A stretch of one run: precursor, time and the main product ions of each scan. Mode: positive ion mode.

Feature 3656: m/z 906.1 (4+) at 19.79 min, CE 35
841.4 10
850.6 12
873.8 6
878.3 10
888.5 8
890.5 26
994.9 10
1015.3 7
1017.2 9
1038.2 9
1045.9 8
1049.0 10
1068.9 9
1069.6 6
1073.3 10
1077.8 7
1082.9 7
1088.5 53
1092.0 6
1100.3 10
1101.4 6
1102.5 7
1105.5 7
1106.9 16
1115.1 29
1115.8 41
1121.6 100
1122.4 31
1132.4 19
1134.2 6
1147.8 11
1159.9 26
1164.6 28
1169.9 13
1170.7 46
1524.4 7

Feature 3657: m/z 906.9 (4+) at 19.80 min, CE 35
856.1 11
870.0 34
871.9 8
874.2 7
877.5 8
878.4 12
889.4 8
890.3 9
891.1 11
999.9 10
1039.8 11
1054.7 21
1067.2 10
1072.4 9
1073.4 8
1076.4 8
1077.3 15
1082.7 27
1083.4 15
1084.2 10
1088.9 85
1110.1 19
1111.6 9
1114.7 8
1116.0 79
1121.6 100
1122.2 98
1126.5 19
1127.3 9
1132.5 19
1133.2 8
1153.7 20
1159.7 49
1165.3 32
1170.8 48
1525.1 20

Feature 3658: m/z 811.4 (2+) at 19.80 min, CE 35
308.1 2
309.1 1
438.9 2
498.1 2
666.1 11
666.9 4
667.5 1
680.0 18
680.6 30
681.5 1
722.7 9
723.4 4
727.6 2
728.5 3
736.9 100
738.0 3
788.6 14
793.6 7
794.4 3
801.8 2
802.7 1
994.5 2
995.5 3
996.5 1
1065.5 3
1066.5 8
1067.5 2
1137.7 1
1164.7 6
1165.5 13
1166.6 4
1221.5 2
1222.5 5
1223.4 2
1359.6 2

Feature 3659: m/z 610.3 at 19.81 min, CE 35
174.1 3
175.2 2
192.1 2
195.1 20
196.2 5
224.1 4
236.2 11
237.3 4
336.2 2
337.2 3
348.1 2
349.2 2
354.2 2
355.3 2
365.2 11
366.2 12
367.2 2
368.2 11
369.3 10
380.2 2
397.2 88
398.3 99
404.0 2
414.3 2
434.2 3
435.2 3
436.1 17
437.2 12
448.2 100
449.2 93
561.2 2
577.2 13
578.3 35
591.4 2
592.2 3
593.2 5

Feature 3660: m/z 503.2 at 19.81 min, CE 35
173.3 12
189.9 14
191.2 28
323.3 11
327.7 20
332.7 22
341.3 31
347.2 19
351.0 25
353.4 24
357.1 10
360.3 32
379.3 16
404.2 12
406.3 20
413.2 62
413.8 14
418.2 13
421.3 13
422.2 100
431.8 17
433.1 15
435.3 25
438.5 29
446.1 13
447.0 17
458.1 9
459.2 19
461.8 24
474.7 15
475.6 55
480.7 24
485.3 31
486.3 64
488.0 20
493.8 72

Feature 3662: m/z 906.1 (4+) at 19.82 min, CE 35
841.4 6
867.1 4
869.4 5
873.8 5
877.5 8
878.4 5
886.4 4
890.6 11
1007.4 5
1021.4 5
1033.0 4
1040.4 5
1052.3 5
1054.3 5
1067.7 5
1073.3 6
1077.0 5
1082.9 22
1088.7 44
1105.5 6
1110.1 5
1111.2 7
1115.7 37
1121.3 16
1121.9 100
1126.4 8
1132.6 9
1144.7 6
1147.4 6
1148.3 5
1154.3 4
1159.1 9
1159.9 17
1165.1 23
1170.9 18
1641.8 4

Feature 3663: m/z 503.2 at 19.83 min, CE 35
162.2 9
191.3 17
209.3 19
295.1 13
300.5 10
309.3 9
323.2 20
326.1 15
341.4 14
342.1 14
347.2 23
389.2 10
390.1 26
398.1 13
399.2 19
405.2 17
407.0 21
413.2 45
414.9 12
417.1 11
422.1 100
423.0 17
425.1 11
437.4 26
442.5 17
457.3 10
458.3 15
473.1 12
478.7 55
479.3 11
485.2 54
486.1 32
487.9 11
489.7 39
494.0 61
495.1 11

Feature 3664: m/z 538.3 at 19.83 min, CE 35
154.1 6
159.2 8
173.3 7
188.5 9
280.9 9
305.7 10
323.9 15
335.3 34
357.2 6
358.3 18
359.6 12
376.4 17
377.1 21
379.0 9
385.4 9
392.2 17
399.1 28
401.3 12
405.2 7
409.2 5
440.4 13
454.7 38
457.5 28
463.0 12
470.3 35
485.3 24
492.1 10
504.8 6
510.2 50
520.1 100
520.8 20
521.4 11
523.8 19
524.8 11
529.0 14
529.8 90

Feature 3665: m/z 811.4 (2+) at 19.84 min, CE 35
308.2 2
309.3 2
537.9 2
555.3 2
610.4 1
626.3 1
657.8 1
666.3 14
667.3 2
671.5 3
680.2 46
680.9 19
723.0 17
723.8 2
728.0 4
728.9 3
736.8 100
737.5 29
788.5 19
793.6 11
794.9 1
796.0 1
802.1 2
995.4 4
1065.5 4
1066.5 10
1067.6 3
1137.5 1
1164.4 7
1165.5 20
1166.6 7
1182.6 1
1221.4 2
1222.5 7
1223.6 2
1359.6 2

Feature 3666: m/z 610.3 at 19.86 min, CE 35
174.1 3
192.2 2
195.1 15
196.1 7
224.2 2
225.3 1
236.1 5
237.2 4
334.3 2
337.2 3
338.1 1
348.3 1
349.3 3
365.2 11
366.3 15
367.2 1
368.2 7
369.3 10
380.3 2
381.3 3
397.2 58
398.2 100
399.2 2
405.3 2
414.2 2
434.2 2
435.3 4
436.2 8
437.1 13
448.2 64
449.3 97
561.0 2
577.3 5
578.2 33
592.3 4
593.2 6

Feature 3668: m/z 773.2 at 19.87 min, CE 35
253.4 2
273.3 1
301.1 4
302.2 9
313.0 1
313.8 2
317.2 100
359.2 11
403.2 1
431.3 2
442.3 1
443.2 1
448.9 12
449.5 5
478.9 16
491.0 4
503.4 2
552.9 3
578.4 3
584.2 2
593.5 2
595.7 3
611.0 10
625.3 1
640.8 10
667.1 2
693.2 2
698.2 2
701.3 2
711.1 2
727.4 1
742.2 1
743.4 2
748.8 6
754.4 5
755.4 2

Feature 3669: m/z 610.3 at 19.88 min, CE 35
174.3 3
175.3 1
192.2 2
193.2 2
195.2 12
196.1 7
224.2 2
236.2 8
237.1 3
336.2 2
337.1 4
348.2 2
349.3 2
354.3 2
365.2 8
366.2 13
367.1 2
368.3 11
369.2 7
397.2 55
398.2 100
404.3 2
405.3 2
434.3 2
435.5 3
436.3 9
437.2 15
448.2 61
449.2 96
560.2 2
577.2 4
578.2 36
581.3 2
591.7 2
592.3 4
593.2 3

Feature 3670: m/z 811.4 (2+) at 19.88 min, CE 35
308.2 2
421.3 1
439.1 2
440.1 1
456.2 2
553.3 1
626.5 2
666.2 10
667.0 4
671.6 1
680.4 52
681.5 2
722.8 9
723.5 4
727.7 3
728.5 2
736.9 100
737.9 4
788.5 19
793.7 6
794.4 2
801.9 2
802.5 1
994.6 2
995.5 3
1065.3 3
1066.4 6
1067.4 2
1137.3 1
1164.4 5
1165.5 17
1166.6 3
1221.6 4
1222.6 6
1223.5 2
1359.7 1

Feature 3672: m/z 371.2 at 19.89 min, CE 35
111.2 10
120.1 8
128.7 12
147.2 8
148.4 9
155.1 7
163.4 14
165.3 7
171.3 7
191.3 12
198.5 7
199.4 7
201.2 8
205.4 20
209.2 59
219.3 7
227.3 20
233.3 9
265.0 8
269.3 7
281.2 14
296.3 11
312.0 23
315.5 13
326.0 14
330.2 9
335.3 14
338.3 15
339.2 31
341.6 21
342.2 19
348.2 10
353.0 100
356.2 7
362.0 59
363.3 24

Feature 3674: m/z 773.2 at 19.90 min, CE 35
301.3 4
302.2 10
317.1 100
359.1 8
429.4 2
431.2 2
449.1 10
461.2 3
479.1 10
554.3 2
578.2 1
593.0 1
596.6 1
611.0 5
640.8 12
653.3 2
712.0 1
754.2 1
755.4 2

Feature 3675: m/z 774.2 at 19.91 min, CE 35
273.0 4
301.3 5
302.1 7
303.2 10
317.1 100
318.2 66
329.1 8
330.1 4
350.5 4
359.1 6
360.1 10
449.1 14
450.1 19
456.2 4
461.0 6
462.3 8
478.9 11
480.0 21
550.3 4
558.8 8
579.6 9
598.4 7
606.3 7
610.9 10
612.2 11
640.2 6
641.0 10
641.7 12
642.4 17
675.3 4
685.2 5
730.2 6
736.7 10
741.3 10
756.1 12
764.3 6

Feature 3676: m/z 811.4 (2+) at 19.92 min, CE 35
308.2 3
399.4 1
421.3 1
456.4 2
538.2 2
553.4 2
555.1 1
627.3 1
666.3 16
671.7 2
679.9 19
680.6 52
723.0 15
724.0 1
728.1 8
736.7 100
737.5 28
780.4 2
781.4 1
788.5 19
793.3 6
794.1 6
802.2 2
994.3 2
995.4 3
996.6 1
1065.5 5
1066.4 9
1067.4 3
1164.6 11
1165.5 17
1166.5 6
1221.5 3
1222.5 7
1223.6 3
1359.6 1

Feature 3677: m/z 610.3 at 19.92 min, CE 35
174.2 3
192.1 3
195.2 16
196.2 4
224.3 2
236.2 7
237.3 3
333.2 1
336.3 2
337.3 2
348.3 2
354.2 1
365.3 13
366.3 9
367.5 2
368.2 10
369.2 7
380.2 2
397.2 89
398.2 64
404.2 2
413.2 2
434.2 2
435.3 2
436.1 13
437.2 8
448.2 100
449.2 60
560.3 1
561.3 2
577.2 16
578.2 24
581.3 1
591.4 2
592.3 3
593.4 3

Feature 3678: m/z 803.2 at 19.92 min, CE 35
317.1 4
330.4 3
331.1 3
332.3 22
347.2 100
389.3 7
421.2 3
439.4 2
443.4 3
479.1 14
490.8 3
509.0 3
521.2 3
544.2 2
554.3 2
593.0 2
626.3 3
641.0 3
641.6 8
658.8 3
670.8 23
679.8 8
680.4 19
720.0 5
724.2 4
728.5 7
729.6 4
737.2 12
748.2 2
753.2 4
770.3 15
784.1 5
785.1 5
788.4 4
792.9 17
794.0 2

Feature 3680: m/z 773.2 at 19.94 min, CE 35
282.9 1
285.4 1
301.1 3
302.2 8
317.1 100
359.1 5
383.1 1
449.1 12
461.1 2
479.1 14
491.0 4
567.1 1
596.4 1
611.1 5
640.5 4
641.1 9
691.5 1
722.7 1
754.3 2

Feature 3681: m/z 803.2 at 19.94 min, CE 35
289.3 1
315.0 1
317.1 3
329.1 1
332.2 7
347.1 100
359.3 1
389.0 11
479.1 18
491.0 1
509.1 3
575.1 1
641.0 6
659.0 2
670.3 4
671.1 13
672.7 2
701.4 2
703.3 1
715.4 1
729.4 3
737.5 2
785.2 3
788.8 2

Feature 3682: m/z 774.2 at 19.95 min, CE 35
257.0 4
301.2 3
303.2 11
317.1 97
318.1 100
329.0 5
350.4 6
360.2 7
448.8 8
449.6 18
450.2 16
462.2 3
478.9 6
480.0 10
494.3 9
503.7 6
525.1 6
554.5 5
556.9 3
559.0 11
579.6 5
582.3 3
597.4 4
598.4 16
612.1 14
641.9 18
655.9 6
699.4 5
714.7 9
740.9 23
742.2 5
744.3 3
755.2 12
756.2 8
758.4 7
764.7 6

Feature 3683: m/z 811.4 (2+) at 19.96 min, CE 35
308.3 2
421.3 2
439.1 1
456.2 2
457.2 2
538.3 1
555.3 1
665.5 2
666.5 24
679.8 12
680.4 63
681.5 5
691.4 1
722.8 15
723.4 6
728.0 6
728.9 2
736.8 100
737.5 37
781.1 3
788.5 23
789.4 1
793.6 14
801.9 2
994.5 2
995.3 4
1065.5 4
1066.5 7
1067.6 3
1137.6 1
1164.5 11
1165.5 21
1166.5 6
1221.5 4
1222.5 10
1223.4 2

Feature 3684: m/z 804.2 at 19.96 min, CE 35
307.9 3
318.0 2
332.2 18
333.2 16
346.0 3
347.3 100
348.1 92
389.1 27
390.2 9
439.4 2
479.1 18
480.1 18
491.0 2
492.2 3
509.1 16
510.0 15
538.3 2
552.1 2
557.1 2
560.5 2
640.7 3
642.1 16
671.7 13
672.6 8
673.7 4
706.3 4
707.1 12
729.3 12
730.2 16
735.0 4
738.3 13
750.7 7
761.9 3
780.8 2
786.1 3
794.7 6

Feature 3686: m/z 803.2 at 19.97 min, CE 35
273.2 1
303.4 1
317.1 3
332.0 13
332.6 1
346.4 5
347.1 100
359.0 2
389.1 25
461.3 2
479.1 29
491.1 5
509.0 14
519.1 1
521.1 5
640.8 17
670.9 12
672.9 3
681.0 4
723.1 2
729.4 5
743.4 1
772.4 2
781.2 3
784.8 2
785.8 2
788.6 2

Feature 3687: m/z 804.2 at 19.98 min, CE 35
331.2 2
332.1 14
333.1 3
347.1 100
348.1 36
359.2 1
389.1 9
390.2 9
414.1 1
479.1 14
480.0 6
491.0 3
492.1 3
508.9 6
510.0 3
521.3 2
640.9 10
642.0 6
670.9 11
671.9 7
672.8 1
729.5 9
730.4 3
786.8 2

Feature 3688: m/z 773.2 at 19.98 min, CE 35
258.5 2
302.1 10
304.3 2
317.1 100
329.2 1
347.3 1
359.2 5
400.9 4
415.4 3
435.1 2
449.0 10
461.2 1
472.0 3
476.3 3
479.0 6
503.0 4
525.2 4
554.3 9
568.6 2
578.2 3
581.3 4
593.1 2
599.6 2
610.1 3
611.1 7
616.3 2
639.4 7
640.6 6
641.2 9
660.4 2
673.6 1
754.3 12
755.5 2

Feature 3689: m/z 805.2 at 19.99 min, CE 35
266.9 6
319.2 6
331.9 4
347.2 100
348.2 43
349.2 48
355.4 4
389.2 18
390.2 11
391.1 11
407.1 9
479.2 13
480.2 13
481.1 18
492.3 4
493.0 5
508.9 10
509.9 9
511.1 8
523.1 6
549.1 5
626.4 12
628.8 3
643.2 27
654.4 4
659.9 5
672.3 8
673.1 13
681.3 11
700.5 11
715.0 15
730.3 15
756.4 6
762.9 7
770.7 5
787.2 6

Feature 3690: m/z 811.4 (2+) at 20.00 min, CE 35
308.3 2
439.0 1
456.2 1
457.2 2
538.3 1
555.4 2
666.3 13
667.0 3
671.8 1
679.8 11
680.6 43
682.3 1
722.7 10
723.4 5
727.9 3
736.9 100
737.9 7
781.5 1
788.3 14
789.0 5
793.4 5
794.2 4
994.2 1
995.4 3
1065.4 3
1066.5 9
1067.6 1
1137.6 1
1164.6 6
1165.6 14
1166.6 3
1221.8 3
1222.7 7
1359.4 1

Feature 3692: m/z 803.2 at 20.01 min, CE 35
261.1 1
316.7 1
331.0 2
332.2 15
346.2 1
347.2 100
359.0 3
389.2 23
479.1 20
491.1 5
509.1 13
521.2 2
641.0 16
652.9 1
670.8 17

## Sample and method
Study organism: Spinacia oleracea
Acquired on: LTQ-FT (Thermo Fisher Scientific)
This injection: organism: Spinacia oleracea; cultivar: Nihon; tissue: leaf
Data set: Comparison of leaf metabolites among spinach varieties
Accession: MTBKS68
